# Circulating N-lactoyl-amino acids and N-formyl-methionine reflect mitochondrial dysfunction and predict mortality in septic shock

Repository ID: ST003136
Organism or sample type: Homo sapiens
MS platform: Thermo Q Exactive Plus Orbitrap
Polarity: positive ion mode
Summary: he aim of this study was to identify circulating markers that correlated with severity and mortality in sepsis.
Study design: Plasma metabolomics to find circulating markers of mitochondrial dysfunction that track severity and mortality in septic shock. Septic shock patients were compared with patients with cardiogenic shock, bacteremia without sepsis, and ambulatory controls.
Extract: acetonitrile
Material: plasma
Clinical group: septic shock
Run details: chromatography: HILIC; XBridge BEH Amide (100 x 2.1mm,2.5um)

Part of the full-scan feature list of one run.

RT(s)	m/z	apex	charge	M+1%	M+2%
219	127.050	2.8e5	-	-	-
219	79.006	2.3e5	-	-	-
220	336.053	1.7e6	-	-	-
220	332.243	1.6e6	1	25	-
220	95.013	1.2e6	-	-	-
220	220.097	1.1e6	-	-	-
220	499.056	1.0e6	-	-	-
220	285.047	9.1e5	-	-	-
220	379.181	8.9e5	-	-	-
220	131.047	8.6e5	-	-	-
220	295.085	7.5e5	-	-	-
220	264.828	6.4e5	-	-	-
220	266.149	6.3e5	-	-	-
220	202.086	6.0e5	-	-	-
220	199.144	4.7e5	-	-	-
220	119.049	4.5e5	-	-	-
220	455.189	4.3e5	-	-	-
220	376.161	4.1e5	-	-	-
220	152.034	3.9e5	-	-	-
220	249.088	3.8e5	-	-	-
220	185.117	2.0e5	-	-	-
222	292.157	2.0e6	-	-	-
222	412.128	1.4e6	-	-	-
222	249.076	1.1e6	-	-	-
222	301.139	6.6e5	-	-	-
222	450.048	5.3e5	-	-	-
222	457.120	5.2e5	-	-	-
222	568.264	5.1e5	-	-	-
222	591.317	4.7e5	-	-	-
222	265.409	4.2e5	-	-	-
222	509.159	3.9e5	-	-	-
222	76.039	3.2e5	-	-	-
222	180.102	3.0e5	-	-	-
222	658.066	2.6e5	-	-	-
222	198.043	2.2e5	-	-	-
222	184.097	2.0e5	-	-	-
223	454.207	2.0e6	1	24	-
223	140.016	1.5e6	-	-	-
223	194.066	1.5e6	-	-	-
223	204.087	1.4e6	-	-	-
223	194.081	1.3e6	-	-	-
223	170.117	1.2e6	-	-	-
223	100.076	1.2e6	-	-	-
223	166.032	9.9e5	-	-	-
223	683.197	8.9e5	-	-	-
223	172.097	7.5e5	-	-	-
223	180.069	7.1e5	-	-	-
223	311.069	5.8e5	-	-	-
223	360.129	5.6e5	-	-	-
223	164.038	5.1e5	-	-	-
223	332.134	4.7e5	-	-	-
223	170.081	4.5e5	-	-	-
223	262.110	4.5e5	-	-	-
223	299.069	3.9e5	-	-	-
223	141.018	3.7e5	-	-	-
223	146.081	3.7e5	-	-	-
223	167.107	3.6e5	-	-	-
223	537.320	3.4e5	-	-	-
223	352.160	3.4e5	-	-	-
223	155.070	3.2e5	-	-	-
223	319.078	3.1e5	-	-	-
223	426.144	2.6e5	-	-	-
223	145.032	2.0e5	-	-	-
223	150.055	1.8e5	-	-	-
224	206.085	2.1e6	-	-	-
224	252.135	2.0e6	-	-	-
224	500.285	1.8e6	-	-	-
224	182.048	1.5e6	-	-	-
224	236.095	1.3e6	-	-	-
224	125.071	1.2e6	-	-	-
224	123.055	1.1e6	-	-	-
224	310.176	1.0e6	-	-	-
224	188.074	9.0e5	-	-	-
224	433.172	7.8e5	-	-	-
224	74.096	7.8e5	-	-	-
224	245.113	7.8e5	-	-	-
224	264.976	7.4e5	-	-	-
224	442.139	6.7e5	-	-	-
224	187.071	5.6e5	-	-	-
224	334.165	5.6e5	-	-	-
224	240.144	4.9e5	-	-	-
224	170.970	4.8e5	-	-	-
224	240.102	4.3e5	-	-	-
224	86.060	3.5e5	-	-	-
224	764.877	3.0e5	-	-	-
224	338.207	3.0e5	-	-	-
224	649.323	2.5e5	-	-	-
224	141.066	2.1e5	-	-	-
225	439.182	2.0e6	1	23	-
225	258.170	1.4e6	1	16	-
225	138.091	1.2e6	-	-	-
225	500.077	7.7e5	-	-	-
225	242.048	7.6e5	-	-	-
225	488.191	7.2e5	1	36	-
225	110.096	6.2e5	-	-	-
225	204.123	5.9e5	-	-	-
225	223.117	5.7e5	-	-	-
225	584.210	4.8e5	1	36	-
225	294.145	4.7e5	-	-	-
225	107.049	4.2e5	-	-	-
